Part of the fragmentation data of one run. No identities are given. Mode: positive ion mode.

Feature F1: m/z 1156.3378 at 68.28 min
INTENSE [>20%]	355.2279	429.1617	924.0636	1074.2906	1093.1768	1096.1010	1098.3398	1120.1298	1138.1442	1139.1174

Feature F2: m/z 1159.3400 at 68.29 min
INTENSE [>20%]	356.8285	535.7527	835.8751	983.9868	1060.1631	1096.2476	1099.3959	1114.0657	1124.0463	1141.2842

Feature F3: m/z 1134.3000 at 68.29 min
INTENSE [>20%]	283.0992	343.0504	355.0673	356.1228	357.0638	358.0751	430.1528	431.1222	432.0926	433.0991

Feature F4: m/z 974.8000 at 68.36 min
INTENSE [>20%]	627.5908	628.7264	957.8983
MODERATE [5-20%]	626.6061	629.6409	647.6498	650.6605	651.6807	652.7106	653.6373

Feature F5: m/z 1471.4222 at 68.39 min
INTENSE [>20%]	1423.4440
MODERATE [5-20%]	577.5088	599.8468	621.6413	624.5613	847.7073	873.6836	922.6995	1215.7747	1424.4038

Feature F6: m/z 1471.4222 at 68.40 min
INTENSE [>20%]	1422.6007
MODERATE [5-20%]	735.7667	844.5474	1200.5542	1421.5536	1423.7279	1425.2518	1453.7678
FAINT [<5%]	871.6719	894.6649

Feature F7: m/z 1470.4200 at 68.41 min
INTENSE [>20%]	1421.0161	1421.6293
MODERATE [5-20%]	611.2745	736.7490	869.7390	877.5431	1125.4337	1132.1476	1198.7607	1199.5333

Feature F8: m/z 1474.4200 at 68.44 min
INTENSE [>20%]	601.5940	855.6777	873.3973	1200.5662	1202.4688	1425.4756
MODERATE [5-20%]	599.5924	874.5387	875.5892	1203.5122

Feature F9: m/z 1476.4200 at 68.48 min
INTENSE [>20%]	601.5971	874.8784	875.5986	980.5034	1209.5895	1426.6545	1427.5264
MODERATE [5-20%]	865.5869	873.5717	903.5203

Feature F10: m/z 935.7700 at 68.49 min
INTENSE [>20%]	602.6299	638.7194	918.8877
MODERATE [5-20%]	588.6848	601.7014	635.6908	636.6132	637.5970	875.8925	918.0028

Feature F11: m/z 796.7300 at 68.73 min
INTENSE [>20%]	496.5038	522.5536	523.5360	524.5436	525.5460	549.5661	550.5737	551.5611	579.5989	779.7577

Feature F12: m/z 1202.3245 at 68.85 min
INTENSE [>20%]	149.0439	221.0829	225.0414	239.0934	281.0497	285.0077	299.0600	341.0160	355.0676	359.0264

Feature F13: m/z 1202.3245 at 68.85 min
INTENSE [>20%]	149.0440	221.0829	225.0415	239.0935	281.0495	285.0081	299.0601	341.0160	355.0678	359.0266

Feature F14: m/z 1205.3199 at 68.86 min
INTENSE [>20%]	281.0532	341.0386	355.0966	356.0462	357.0944	429.0876	430.0753	431.1188	503.2115	504.1649

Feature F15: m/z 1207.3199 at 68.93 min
INTENSE [>20%]	280.9820	340.9837	355.1588	356.1754	357.0488	429.0811	430.1942	431.0813	432.1792	507.2270

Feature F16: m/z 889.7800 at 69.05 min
INTENSE [>20%]	590.6300	854.7556	872.8600
MODERATE [5-20%]	575.6297	576.5638	591.6160	592.5987	602.5720	618.4965	871.8309

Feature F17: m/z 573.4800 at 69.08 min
INTENSE [>20%]	237.2111	245.2074	263.2393	311.3124	319.2587	337.2675	499.5125	517.5266
MODERATE [5-20%]	135.0806	481.5260

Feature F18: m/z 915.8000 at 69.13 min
INTENSE [>20%]	898.0076	898.9178
MODERATE [5-20%]	575.6931	576.6716	615.6588	616.6711	618.5651	855.8682	880.8741	897.1022

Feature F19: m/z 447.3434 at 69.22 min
INTENSE [>20%]	141.1219	289.1188	307.1942
MODERATE [5-20%]	99.1020	149.0125

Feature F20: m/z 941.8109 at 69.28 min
INTENSE [>20%]	685.4731	882.1223	924.0679
MODERATE [5-20%]	601.6443	604.6638	635.4860	659.4785	661.6495	673.6023	924.9457

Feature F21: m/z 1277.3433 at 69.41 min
INTENSE [>20%]	281.0141	340.9790	355.1035	356.1056	357.1138	429.1046	430.1158	431.0902	503.2260	505.1869

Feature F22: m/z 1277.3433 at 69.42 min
INTENSE [>20%]	281.0611	341.0948	355.0627	356.0652	429.1068	430.1012	503.1236	504.1389
MODERATE [5-20%]	325.0945	1244.4263

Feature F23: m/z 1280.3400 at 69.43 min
INTENSE [>20%]	281.0977	343.0200	355.0798	356.1484	357.1272	429.1316	430.1041	431.1020	504.1525	505.1465

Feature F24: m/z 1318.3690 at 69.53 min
INTENSE [>20%]	373.3401	472.0162	571.7672	638.4532	742.6251	961.1388	1062.0007	1240.4020	1300.4325	1301.2689

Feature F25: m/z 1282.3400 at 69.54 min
INTENSE [>20%]	280.9932	341.0023	343.0125	355.0902	356.1295	356.9984	430.1056	431.0968	432.1259	505.1228

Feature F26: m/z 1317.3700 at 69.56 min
INTENSE [>20%]	472.6695	838.3688	944.1882	975.2744	1023.2114	1149.3818	1285.3335	1298.7178	1299.3787
MODERATE [5-20%]	1273.8438

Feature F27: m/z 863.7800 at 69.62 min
INTENSE [>20%]	563.5302	564.5505	565.5577	566.5392	577.5741	578.5540	589.5677	590.5830	604.6554	846.8198

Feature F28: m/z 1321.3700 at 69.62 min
INTENSE [>20%]	379.2771	951.9026	1052.2551	1177.4609	1219.4680	1228.5344	1277.6095	1303.4465	1304.2218	1319.4594

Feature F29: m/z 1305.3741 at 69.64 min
INTENSE [>20%]	823.1298	868.2281	996.1638	1131.4832	1247.1844	1271.1757	1287.2841	1288.1083
MODERATE [5-20%]	708.4805	1205.1710

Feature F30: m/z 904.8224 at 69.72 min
INTENSE [>20%]	599.6112	647.6139	904.8260
MODERATE [5-20%]	600.6251	621.6019	622.5869	648.5986
FAINT [<5%]	573.5570	577.6426	649.6985

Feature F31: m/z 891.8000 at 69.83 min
INTENSE [>20%]	576.6495	578.7338	591.5679	592.6455	617.6080	618.6521	620.5975	856.9224	873.8273	874.8978

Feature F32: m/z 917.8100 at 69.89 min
INTENSE [>20%]	575.6995	601.5754	602.6948	616.6162	617.6931	618.6350	619.6893	661.5980	900.0548	900.9502

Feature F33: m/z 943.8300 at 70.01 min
INTENSE [>20%]	577.5901	602.6456	616.5750	617.8237	661.7051	705.7523	883.6749	884.8931	898.7097	925.9171

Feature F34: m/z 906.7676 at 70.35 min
INTENSE [>20%]	573.5758	599.6270	621.5781	623.6195	624.5956	625.6991	626.6998	627.6075	649.6147	650.6125

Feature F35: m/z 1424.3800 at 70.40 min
INTENSE [>20%]	341.0388	429.1515	503.0954	828.2081	1140.1387	1325.3394	1346.4164	1407.3373
MODERATE [5-20%]	355.0423	1296.3988

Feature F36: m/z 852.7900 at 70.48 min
INTENSE [>20%]	552.5869	553.5958	577.6105	578.5958	579.5816
MODERATE [5-20%]	551.6082	835.8324

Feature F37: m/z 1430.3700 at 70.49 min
INTENSE [>20%]	341.0671	344.0015	355.1508	356.1817	448.5121	504.1103	1412.7334
MODERATE [5-20%]	504.9976

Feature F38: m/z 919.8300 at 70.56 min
INTENSE [>20%]	578.6434	604.7672	618.8844	620.7216	623.6261	637.6249	639.7365	663.7451	901.9164	902.9720

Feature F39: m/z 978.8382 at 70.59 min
INTENSE [>20%]	679.6191	961.8744
MODERATE [5-20%]	603.5892	629.6106	631.6049	651.5814	653.6248	655.6355	677.6102	943.8495

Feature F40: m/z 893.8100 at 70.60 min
INTENSE [>20%]	552.6293	577.6859	578.5524	591.6482	594.6284	611.6255	619.5502	620.6742	875.9120	876.8962

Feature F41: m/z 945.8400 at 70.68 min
INTENSE [>20%]	578.5956	603.6732	604.6448	617.6122	618.5964	663.7277	688.6661	689.6737	927.7950
MODERATE [5-20%]	901.1351

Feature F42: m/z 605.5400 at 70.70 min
INTENSE [>20%]	247.2874	248.2851	265.3018	266.2915	530.6143
MODERATE [5-20%]	267.2872	321.3416	322.3303	339.3670	340.3504

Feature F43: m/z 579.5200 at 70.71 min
INTENSE [>20%]	239.2003	240.2064	247.2357	248.2386	265.2368	266.2291	267.2120
MODERATE [5-20%]	321.2836	322.2735	504.5353

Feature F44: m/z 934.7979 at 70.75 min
INTENSE [>20%]	619.6292	635.6285	652.6590	900.0049	917.9415
MODERATE [5-20%]	601.7145	617.5834	624.7206	654.6757	881.9077

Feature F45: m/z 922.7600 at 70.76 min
INTENSE [>20%]	577.6229	593.5484	601.5926	607.5684	620.6350	621.5876	649.6647	887.7562	904.8086	905.8922

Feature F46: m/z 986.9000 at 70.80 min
INTENSE [>20%]	578.7419	603.5815	604.7175	701.7551	702.7487	704.7375	929.0750	941.9158	969.0504	970.0970

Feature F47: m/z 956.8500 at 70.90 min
INTENSE [>20%]	657.7274	939.9431
MODERATE [5-20%]	629.6344	656.6743	658.6843	659.6597	921.8770
FAINT [<5%]	603.6815	655.6013	938.8717

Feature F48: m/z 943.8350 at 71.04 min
INTENSE [>20%]	621.6281	925.8279	926.8960
MODERATE [5-20%]	618.6707	620.6123	622.6925	630.6877	645.6749	883.9105	908.8326

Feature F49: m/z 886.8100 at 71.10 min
INTENSE [>20%]	601.5730	602.5611	603.5698	604.5767	868.8528
MODERATE [5-20%]	527.5549	528.5450	630.5962	867.8805	869.8153

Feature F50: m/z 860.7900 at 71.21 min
INTENSE [>20%]	561.5779	563.6785	587.5851	603.6915	843.9050
MODERATE [5-20%]	538.6191	539.5651	589.6737	604.6099	842.8475

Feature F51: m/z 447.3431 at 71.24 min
INTENSE [>20%]	141.0559	289.1370	307.1864
MODERATE [5-20%]	85.1163	99.0994	148.9895

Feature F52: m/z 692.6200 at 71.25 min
INTENSE [>20%]	369.3639	370.4156	371.3441	675.6577
MODERATE [5-20%]	674.7012
FAINT [<5%]	577.5341

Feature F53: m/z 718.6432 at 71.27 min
INTENSE [>20%]	184.0536	369.3386	577.5980	682.7190	700.5901	701.7981
MODERATE [5-20%]	664.5750	672.8698	676.5295	683.8206

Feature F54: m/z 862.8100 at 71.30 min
INTENSE [>20%]	537.5721	561.6406	563.5905	565.6293	577.6301	578.6108	580.5964	589.5813	606.6418	845.8540

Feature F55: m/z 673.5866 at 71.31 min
INTENSE [>20%]	369.3993	385.3754	397.3461	411.3783	439.4345	451.4131	465.4279	479.4380	561.5048	655.6837

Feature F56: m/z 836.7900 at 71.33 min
INTENSE [>20%]	535.4989	537.5610	538.6006	539.6108	562.6113	563.5718	564.6163	565.5743	651.5884	819.8413

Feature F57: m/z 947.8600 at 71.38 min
INTENSE [>20%]	577.5251	602.7758	604.5864	619.6375	620.5941	648.6217	665.7666	912.9381	929.9332	930.8954

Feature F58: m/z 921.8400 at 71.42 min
INTENSE [>20%]	576.6454	605.7845	619.7028	620.6749	622.7467	639.6504	648.2125	886.8268	903.8719	904.9756

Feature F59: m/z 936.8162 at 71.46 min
INTENSE [>20%]	621.5933	625.6517	626.6180	635.6140	653.6072	654.6068
MODERATE [5-20%]	603.6192	631.3450	918.9722	919.9257

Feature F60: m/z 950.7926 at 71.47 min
INTENSE [>20%]	605.6674	635.6968	649.7581	915.9038	932.9747	933.9602
MODERATE [5-20%]	607.7521	617.5400	677.7633	932.3657

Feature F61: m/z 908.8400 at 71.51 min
INTENSE [>20%]	605.6824	606.6619	607.6428	608.6528	609.6320	891.9126
MODERATE [5-20%]	580.6016	604.6182	625.6757	627.6346

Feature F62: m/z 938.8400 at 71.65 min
INTENSE [>20%]	605.6809	623.6641	626.6628	627.6449	653.6368	654.6613	655.7060	656.7072	920.9645	921.8887

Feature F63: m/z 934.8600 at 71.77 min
INTENSE [>20%]	604.7134	605.6992	607.5992	631.7184	632.6702	633.6431	634.7134	635.7878	917.9413
MODERATE [5-20%]	606.6187

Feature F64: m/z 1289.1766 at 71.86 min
INTENSE [>20%]	327.1739	563.3836	1177.3768	1255.6772	1271.4301	1272.3721
MODERATE [5-20%]	575.6790	664.5302	1052.3617	1201.5261

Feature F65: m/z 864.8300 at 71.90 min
INTENSE [>20%]	537.6613	563.5939	564.5851	565.6313	577.5343	591.6156	847.9423
MODERATE [5-20%]	551.5930	590.5781	846.8584

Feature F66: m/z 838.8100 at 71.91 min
INTENSE [>20%]	184.0719	655.6177
MODERATE [5-20%]	199.1013	496.4352	551.4953	565.5148	587.7209	773.5449	779.6094	791.1698

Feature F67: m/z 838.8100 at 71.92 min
INTENSE [>20%]	537.6022	538.6235	539.6545	551.6254	564.6452	565.6433	653.6199	779.7739	820.9846	821.8698

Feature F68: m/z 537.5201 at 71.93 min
INTENSE [>20%]	155.0855	225.1650	263.2518	281.2223	297.2534	504.1850	519.9812
MODERATE [5-20%]	141.1012	169.1141	282.0365

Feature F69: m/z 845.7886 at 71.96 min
INTENSE [>20%]	563.5893	577.5554	589.6210
MODERATE [5-20%]	183.9974	321.2736	603.6223	827.9088
FAINT [<5%]	564.2230

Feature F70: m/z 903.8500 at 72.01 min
INTENSE [>20%]	603.5980	604.5801	886.8705
MODERATE [5-20%]	601.6852	602.6122	605.5488	606.6373
FAINT [<5%]	630.7103	868.9171

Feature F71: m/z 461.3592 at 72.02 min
INTENSE [>20%]	85.1065	99.1024	141.0887	155.0987	289.1627	303.1869	307.1984	321.1972	443.4454
MODERATE [5-20%]	149.0031

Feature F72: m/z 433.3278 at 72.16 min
INTENSE [>20%]	85.1038	127.0590	141.0591	275.0752	289.0793	293.1003	307.1391	320.9200
MODERATE [5-20%]	148.9529	322.8927

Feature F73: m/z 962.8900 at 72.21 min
INTENSE [>20%]	660.6746	661.6442	662.6330	663.6963	945.9874
MODERATE [5-20%]	605.6315	606.6138	688.6942	689.6996	944.8988

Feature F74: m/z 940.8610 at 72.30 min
INTENSE [>20%]	627.5763	629.7421	655.7076	656.6995	657.6646	658.7131	684.8021	922.9288	923.9489
MODERATE [5-20%]	905.9341

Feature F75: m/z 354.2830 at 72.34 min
INTENSE [>20%]	103.0499	175.0891	337.2256
MODERATE [5-20%]	336.3856

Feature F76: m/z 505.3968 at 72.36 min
INTENSE [>20%]	460.3517	487.4480	488.4416
MODERATE [5-20%]	417.3405	445.4705	447.3717	459.4262	469.4368	486.7740	496.9384

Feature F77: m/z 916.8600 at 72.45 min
INTENSE [>20%]	603.6082	617.6522	898.9771	899.9132
MODERATE [5-20%]	566.6385	567.6692	577.5548	615.7242	631.6307	643.7327

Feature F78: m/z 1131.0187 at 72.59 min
INTENSE [>20%]	575.5476	577.5267	603.5875	831.8306	857.8256
MODERATE [5-20%]	549.5742	829.8831	859.8420	1113.2261	1114.0814

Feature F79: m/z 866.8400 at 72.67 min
INTENSE [>20%]	537.5629	551.5114	565.7134	579.7301	592.6781	593.6423	610.7146	807.7250	848.9763	849.8674

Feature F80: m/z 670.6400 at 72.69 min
INTENSE [>20%]	369.2984	370.3787	371.4062	535.4561	652.5530	653.6332
MODERATE [5-20%]	483.4654	571.3922	577.5623	607.6573

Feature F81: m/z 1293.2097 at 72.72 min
INTENSE [>20%]	597.3503	896.9204	1120.2748	1163.4817	1233.3696	1234.4456	1249.6304	1274.4083	1275.2643	1276.0405

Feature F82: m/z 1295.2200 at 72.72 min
INTENSE [>20%]	1042.9475	1043.8152	1177.3528	1235.5994	1259.4460	1277.3192	1278.1479
MODERATE [5-20%]	787.5148	863.9373	1085.9746

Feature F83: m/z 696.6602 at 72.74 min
INTENSE [>20%]	311.3050	633.5483	678.6588	679.7402
MODERATE [5-20%]	566.5450	578.5887	615.6274	622.5089	636.5732	661.8000

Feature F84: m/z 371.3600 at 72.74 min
INTENSE [>20%]	116.9673	195.0346	371.3563
MODERATE [5-20%]	268.9482	310.9947
FAINT [<5%]	147.1160	148.1192	162.1347	329.0052

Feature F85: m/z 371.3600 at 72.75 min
INTENSE [>20%]	162.0622	234.1833	243.2011	244.1767	245.1827	258.2812	259.1989	260.1954	288.3026	328.9691

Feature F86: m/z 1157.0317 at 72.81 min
INTENSE [>20%]	575.5679	577.5485	601.5867	603.6144	857.8562	883.8881
MODERATE [5-20%]	855.9202	859.9467	885.9896	1139.3901

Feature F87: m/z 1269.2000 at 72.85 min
INTENSE [>20%]	1027.2285	1233.1311	1251.3075
MODERATE [5-20%]	1120.4666	1134.5063	1174.1594	1175.3181	1191.2570	1195.3271	1252.4202

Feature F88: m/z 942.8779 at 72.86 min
INTENSE [>20%]	924.9930	925.9771
MODERATE [5-20%]	630.7178	656.8329	658.6501	660.7681	685.7224	686.6966	882.9525	884.9714

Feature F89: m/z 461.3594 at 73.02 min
INTENSE [>20%]	85.0997	99.0758	141.0592	155.0803	289.0753	303.0802	307.1637	321.1774
MODERATE [5-20%]	149.0423	443.4063

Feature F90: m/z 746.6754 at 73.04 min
INTENSE [>20%]	184.0720
FAINT [<5%]	100.1114

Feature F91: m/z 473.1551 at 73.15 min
INTENSE [>20%]	116.9673	195.0345
MODERATE [5-20%]	103.0749	237.0816	305.0898	361.1544	417.2169
FAINT [<5%]	100.1117

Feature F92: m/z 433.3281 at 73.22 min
INTENSE [>20%]	127.0730	141.0854	275.1589	289.1224	293.1895	307.1876	320.9620	322.9477
MODERATE [5-20%]	148.9755	415.3752

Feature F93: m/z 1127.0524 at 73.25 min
INTENSE [>20%]	1109.3251	1110.1862
MODERATE [5-20%]	341.3549	395.2775	483.5812	545.7411	631.7635	687.7220	755.8474	1108.1731

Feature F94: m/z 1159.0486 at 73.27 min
INTENSE [>20%]	577.5892	603.5995	605.6674	857.8416	859.9512	885.9860
MODERATE [5-20%]	575.6785	579.6527	601.6610	1141.3000

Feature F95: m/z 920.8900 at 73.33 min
INTENSE [>20%]	184.0722
FAINT [<5%]	95.8593	124.9988	133.0672	324.2547	353.4080	484.2387	658.8855	844.8583	844.9083

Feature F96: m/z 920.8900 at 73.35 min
INTENSE [>20%]	575.6024	599.6225	605.6699	619.6365	621.7137	647.7091	903.0192	903.8770
MODERATE [5-20%]	593.7666	884.8102

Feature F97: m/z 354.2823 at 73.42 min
INTENSE [>20%]	103.0535	175.0312	337.2288
MODERATE [5-20%]	336.3861

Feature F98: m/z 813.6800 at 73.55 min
INTENSE [>20%]	184.0424	795.8041
MODERATE [5-20%]	628.6428
FAINT [<5%]	794.8490

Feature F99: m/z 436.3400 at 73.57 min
INTENSE [>20%]	100.1031	391.3119
MODERATE [5-20%]	418.3961	419.4105
FAINT [<5%]	417.4230

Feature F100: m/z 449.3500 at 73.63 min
INTENSE [>20%]	99.0954	141.0611	142.0923	289.2085	290.1812	291.1600	308.2001	309.2402	431.3885
MODERATE [5-20%]	143.1371

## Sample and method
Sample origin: Mus musculus
Mass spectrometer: LTQ Orbitrap Velos
Preparation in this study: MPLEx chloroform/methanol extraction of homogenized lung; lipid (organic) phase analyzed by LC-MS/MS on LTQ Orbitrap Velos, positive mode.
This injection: time: 7 days; method: lipidomics LC-MS/MS positive mode, LTQ Orbitrap Velos; material: lung
Study: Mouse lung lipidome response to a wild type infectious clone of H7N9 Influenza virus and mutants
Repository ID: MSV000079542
